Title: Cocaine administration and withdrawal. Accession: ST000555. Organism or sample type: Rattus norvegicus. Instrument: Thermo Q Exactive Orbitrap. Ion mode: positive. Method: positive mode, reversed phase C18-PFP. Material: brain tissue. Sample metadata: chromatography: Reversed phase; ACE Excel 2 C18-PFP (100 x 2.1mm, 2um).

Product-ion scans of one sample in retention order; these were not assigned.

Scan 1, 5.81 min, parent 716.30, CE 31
575.44 100
683.40 6
642.59 5
697.23 3

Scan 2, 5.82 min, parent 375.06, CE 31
357.16 100
356.51 39
343.23 30
339.21 23
342.25 18
358.22 13
361.05 9
329.52 8
360.09 8
315.20 7
313.18 6
347.28 5
319.36 5
325.46 4
358.93 4
306.50 4
300.70 3
375.36 3
355.11 3
208.17 3
333.08 3
328.66 3
331.19 3
243.05 3
311.23 3
265.10 3
149.14 3
317.09 3

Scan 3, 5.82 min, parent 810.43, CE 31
552.29 100
289.01 82
793.12 64
432.79 52
551.32 38
360.89 31
576.84 28
505.20 27
749.35 23
553.25 23
648.35 15
504.41 14
751.42 13
720.94 13
792.45 12
296.35 10
649.15 10
750.43 8
791.39 6
295.40 6
288.11 6
359.87 6
773.44 5
663.05 5
431.75 4
503.42 3
358.52 3
776.78 3

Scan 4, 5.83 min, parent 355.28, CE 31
323.15 100
336.37 87
337.15 60
322.55 32
335.39 24
281.10 18
267.08 17
257.01 17
224.46 17
253.18 16
340.47 15
178.02 15
201.36 15
175.08 15
324.48 15
353.57 14
284.27 14
295.44 13
338.22 12
291.47 12
265.34 11
313.69 11
151.03 11
200.18 10
312.62 10
176.20 10
280.30 9
351.44 9

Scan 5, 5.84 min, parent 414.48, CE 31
301.15 100
371.27 30
369.26 22
295.18 20
302.24 17
389.21 16
381.10 14
395.34 13
397.12 13
383.29 12
387.31 10
321.33 9
339.25 9
396.28 7
382.23 7
188.98 7
170.91 7
367.33 6
303.23 5
313.20 5
327.12 4
296.45 4
341.17 4
363.41 4
377.36 4
305.26 4
414.51 3
273.04 3

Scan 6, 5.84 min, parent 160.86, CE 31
129.02 100
143.04 11
128.09 7
142.08 6
144.13 4
117.04 3
114.17 3
133.21 2
118.10 2

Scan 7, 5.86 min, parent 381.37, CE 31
363.46 100
349.42 56
339.11 42
348.35 42
345.27 38
340.07 30
251.06 23
364.36 20
276.14 20
365.36 20
362.19 20
144.13 19
249.04 17
307.33 15
296.45 15
317.32 12
236.99 11
334.97 11
255.17 11
241.01 11
324.27 10
311.35 7
281.27 6
190.12 6
185.03 6
325.22 5
164.99 5
265.16 4

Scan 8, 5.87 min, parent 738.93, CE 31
695.42 100
721.35 91
720.51 66
347.35 59
706.55 56
345.20 54
288.92 53
707.41 53
705.47 50
693.14 46
719.55 44
473.22 37
626.16 33
625.28 30
597.50 28
349.34 27
677.55 27
441.36 26
471.19 26
663.42 25
679.66 22
691.46 20
694.26 19
457.31 18
723.96 18
346.59 17
674.36 17
675.40 17

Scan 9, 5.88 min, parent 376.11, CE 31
358.91 100
333.01 66
343.09 65
265.38 60
346.85 51
357.19 43
345.64 34
188.98 30
135.00 29
331.04 27
337.18 25
359.84 24
320.45 24
285.10 23
275.18 23
291.35 22
367.51 21
283.14 21
305.21 19
321.21 18
241.68 17
311.18 16
315.38 16
153.14 16
218.41 14
329.14 13
243.27 13
318.36 13

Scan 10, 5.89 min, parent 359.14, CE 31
298.98 100
341.33 25
285.09 11
316.72 5
327.02 3
326.15 3
340.32 2
300.10 2

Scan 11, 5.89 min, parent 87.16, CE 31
55.08 100
69.14 63
57.16 8
87.16 3

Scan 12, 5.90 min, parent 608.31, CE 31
591.21 100
590.52 29
337.23 17
559.42 12
589.19 12
549.34 8
335.24 6
315.22 5
575.34 5
338.21 4
336.26 4
576.49 2
548.72 2

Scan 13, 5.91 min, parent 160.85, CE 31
129.02 100
143.09 5
128.03 3
142.06 2

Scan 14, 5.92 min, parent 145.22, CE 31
85.10 100
127.04 56
86.15 7
103.08 5
99.07 4
101.06 3

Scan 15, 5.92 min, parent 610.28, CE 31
592.26 100
591.40 47
593.27 29
355.06 12
339.25 10
311.24 10
590.68 9
575.51 9
549.31 7
560.52 7
577.40 5
578.53 3
565.27 2
543.14 2

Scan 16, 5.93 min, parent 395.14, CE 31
153.09 100
264.87 18
264.25 6

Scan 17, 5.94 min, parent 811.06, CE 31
417.26 100

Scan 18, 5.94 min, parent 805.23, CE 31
785.57 100
788.65 91
541.14 58
773.42 48
650.31 45
674.98 42
787.68 39
731.55 38
740.80 35
760.58 35
692.06 33
694.67 32
607.19 31
667.48 29
757.81 28
409.20 28
805.17 27
759.21 27
706.61 27
723.53 27
730.51 27
721.43 25
783.44 23
729.88 22
745.64 22
749.61 22
606.10 21
753.30 20

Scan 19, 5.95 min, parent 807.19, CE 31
661.61 100
660.98 99
726.30 96
761.01 93
777.27 71
696.37 64
609.32 63
701.34 59
746.20 51
503.09 51
626.66 43
788.64 42
744.61 40
731.37 40
723.71 38
719.02 36
781.37 36
542.47 35
314.45 34
805.66 34
694.02 32
411.41 32
298.91 31
681.19 29
806.83 29
518.09 27
471.36 27
567.08 27

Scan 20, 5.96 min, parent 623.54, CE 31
426.27 100
370.09 16
314.19 5
587.17 5
370.82 4
475.16 3
427.39 2
453.12 2

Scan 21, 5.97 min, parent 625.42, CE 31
427.38 100
426.52 70
428.19 32
371.33 18
370.37 9
372.26 8
428.88 6
314.98 4
315.94 3
589.19 3
477.17 2

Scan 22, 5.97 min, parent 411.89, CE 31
350.92 100
380.54 81
353.25 68
367.02 67
368.99 56
379.20 53
383.04 53
371.02 40
312.60 34
393.20 34
365.27 33
355.06 33
384.98 32
339.26 31
343.34 31
256.36 29
279.63 26
397.25 26
394.51 25
229.05 23
331.28 23
398.53 22
269.20 21
326.88 20
396.42 19
358.57 18
403.02 18
381.67 18

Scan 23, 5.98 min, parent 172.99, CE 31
141.05 100

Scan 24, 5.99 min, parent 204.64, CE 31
161.05 100
186.12 36
179.00 19
160.00 18
187.13 18
172.02 10
163.13 7
159.04 7
84.18 5
122.21 5
173.05 5
158.06 5
154.19 4
176.38 4
170.01 4
169.04 3
177.11 3
162.11 3
188.22 3
189.16 3
190.31 2
85.23 2
111.15 2

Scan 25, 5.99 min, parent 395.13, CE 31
153.06 100
264.81 25
263.97 4

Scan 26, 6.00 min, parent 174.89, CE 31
142.96 100

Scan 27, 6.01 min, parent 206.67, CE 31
173.93 100
179.21 43
189.12 30
175.04 25
188.08 18
177.04 18
163.00 17
191.21 15
162.08 13
151.23 13
160.82 13
192.01 10
178.08 9
165.04 5
147.18 5
171.15 5
193.15 4
170.04 4
197.49 4
150.14 4
149.06 3
97.05 3
133.16 3
125.09 3
84.20 2
163.92 2
180.16 2
195.06 2

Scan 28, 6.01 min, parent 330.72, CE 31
298.78 100
297.75 37
316.62 8
315.76 6

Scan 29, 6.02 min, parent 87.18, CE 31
55.08 100
69.13 54
57.07 11

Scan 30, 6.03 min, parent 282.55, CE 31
265.05 100
249.99 67
251.11 50
264.44 42
153.12 42
238.94 24
237.05 21
236.07 18
265.93 14
177.03 13
247.19 12
223.13 12
238.06 11
263.56 10
255.15 10
222.10 10
225.15 9
267.06 8
207.07 8
210.26 8
219.21 7
282.49 7
220.88 7
254.14 6
171.15 6
253.07 6
252.32 6
196.19 6

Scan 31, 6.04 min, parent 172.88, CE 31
140.95 100

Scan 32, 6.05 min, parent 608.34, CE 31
591.26 100
590.50 22
559.45 10
589.46 5
573.48 5
588.73 3

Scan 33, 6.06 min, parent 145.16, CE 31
85.08 100
127.06 48
100.98 8
86.14 6
103.15 5
99.09 2

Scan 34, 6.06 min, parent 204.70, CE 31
161.05 100
187.07 86
186.08 79
172.00 16
170.04 16
178.93 15
169.14 12
173.06 11
160.12 10
177.09 6
60.14 6
159.10 5
84.06 5
145.09 4
158.15 4
188.06 4
154.13 3
126.12 3
129.16 3
163.15 3
176.07 3
168.34 3
149.14 3
148.13 2
162.12 2
144.10 2
121.32 2

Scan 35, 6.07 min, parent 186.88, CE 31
155.10 100
169.08 81
129.17 73
168.25 69
154.02 36
111.10 26
126.06 25
170.08 20
143.14 20
141.02 19
140.08 15
127.18 15
159.07 14
158.22 13
123.09 12
142.09 10
145.02 8
151.21 7
110.15 6
144.03 6
98.22 6
131.22 5
128.02 5
150.07 5
157.15 5
177.58 4
111.94 4
152.60 4

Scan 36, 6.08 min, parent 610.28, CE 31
592.24 100
591.36 56
574.44 12
593.28 9
355.14 7
337.25 6
560.35 5
577.15 5
573.41 4
325.41 3
313.38 3
575.45 3
311.28 3
338.35 3
353.45 2

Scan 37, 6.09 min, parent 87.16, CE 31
55.08 100
69.16 44
57.18 9

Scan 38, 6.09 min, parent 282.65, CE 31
265.17 100
251.12 62
250.00 39
264.24 37
237.06 23
247.25 21
153.08 19
239.08 14
223.15 13
266.06 11
238.11 11
255.13 10
253.00 10
267.79 10
219.99 9
177.08 9
205.07 9
236.17 8
233.02 7
207.02 7
282.34 6
163.14 6
240.17 6
95.16 6
211.19 6
181.17 6
135.12 6
254.10 5

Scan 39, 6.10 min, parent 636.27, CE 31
351.22 100
349.22 43
350.38 17
617.01 14
352.27 13
347.31 9
348.34 8
368.43 7
629.45 4
603.52 4
323.38 4
602.70 3
332.98 3
617.91 3
604.60 3

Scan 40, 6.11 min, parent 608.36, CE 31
323.32 100
591.32 39
590.39 13
324.25 10
573.46 9
340.84 6
589.24 5
337.18 4
559.41 3
339.45 2
311.34 2
340.18 2

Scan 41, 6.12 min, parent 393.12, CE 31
361.23 100
378.98 47
347.11 33
378.37 20
360.46 16
362.61 10
375.25 8
308.20 8
393.31 7
207.16 6
348.26 6
374.27 6
363.76 5
351.27 5
307.31 5
364.85 5
349.11 4
309.21 4
290.14 3
376.27 3
333.26 3
149.07 3
167.01 3
345.97 3
383.71 3
245.36 2
371.04 2
318.42 2

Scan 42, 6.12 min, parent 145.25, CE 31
85.09 100
127.07 48
86.12 7
101.03 5
103.16 4
99.15 2

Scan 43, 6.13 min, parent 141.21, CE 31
109.06 100
84.09 63
127.00 24
97.04 22
85.19 21
141.10 5
58.19 4
123.07 3
124.19 2

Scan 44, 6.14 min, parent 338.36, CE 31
321.26 100
303.31 62
240.35 7
226.20 7
268.26 6
254.21 6
212.23 6
149.17 6
163.20 6
198.16 6
282.39 5
177.26 5
322.25 4
135.16 4
191.21 4
170.23 3
123.14 3
184.21 3
304.28 3
142.13 3
111.12 3
156.13 3
237.09 3
139.18 3
205.28 3
153.09 2
128.16 2
306.04 2

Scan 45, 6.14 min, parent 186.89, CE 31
169.11 100
155.11 88
129.17 55
168.12 51
154.06 30
143.06 22
126.10 20
170.15 18
111.19 18
159.16 15
140.23 15
158.29 12
141.13 10
123.21 10
127.12 10
110.36 9
157.14 9
143.98 8
151.15 8
128.16 6
99.09 6
139.28 5
88.11 5
173.11 5
142.17 5
109.26 5
131.12 5
152.25 4

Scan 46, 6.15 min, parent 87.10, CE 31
55.09 100
69.14 50
57.16 11

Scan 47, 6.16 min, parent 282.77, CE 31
265.10 100
153.03 85
251.08 53
264.24 35
249.91 28
237.04 23
247.21 14
255.04 12
239.03 11
267.01 11
266.08 10
209.03 8
223.04 7
254.11 7
268.86 7
240.11 7
211.20 7
238.07 7
253.14 7
236.12 6
225.12 6
222.17 5
219.12 5
220.06 5
274.06 5
198.21 5
252.09 5
152.06 5

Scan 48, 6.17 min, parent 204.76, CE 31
187.10 100
160.94 80
186.17 73
170.07 23
179.06 17
169.09 15
171.93 12
173.08 10
158.96 6
185.49 5
160.01 5
177.12 5
145.13 4
188.09 4
84.13 4
168.34 4
176.19 4
149.14 3
126.10 3
60.18 3
122.20 3
154.19 3
158.02 2
163.00 2

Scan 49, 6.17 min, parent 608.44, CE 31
591.34 100
590.39 57
559.38 10
589.52 10
573.42 5
575.28 2

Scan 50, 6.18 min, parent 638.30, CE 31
602.55 100
620.48 79
619.24 35
605.41 34
591.16 20
607.32 12
594.98 12
340.37 12
337.23 12
339.43 11
578.18 11
595.67 10
609.18 10
608.41 10
606.50 9
581.40 8
560.35 8
613.97 8
338.31 7
328.65 7
619.84 7
591.87 7
615.62 6
525.52 6
592.75 6
288.47 6
503.55 6
457.16 6

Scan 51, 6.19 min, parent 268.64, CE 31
251.12 100
235.98 86
237.10 65
250.04 56
223.08 52
224.96 52
222.20 29
241.02 27
223.96 21
240.19 19
239.10 18
219.12 17
195.09 16
254.82 14
252.06 13
238.08 12
226.05 12
209.07 12
253.16 11
210.11 11
211.16 11
182.15 9
234.99 8
95.08 7
171.22 7
181.18 7
253.81 7
232.12 6
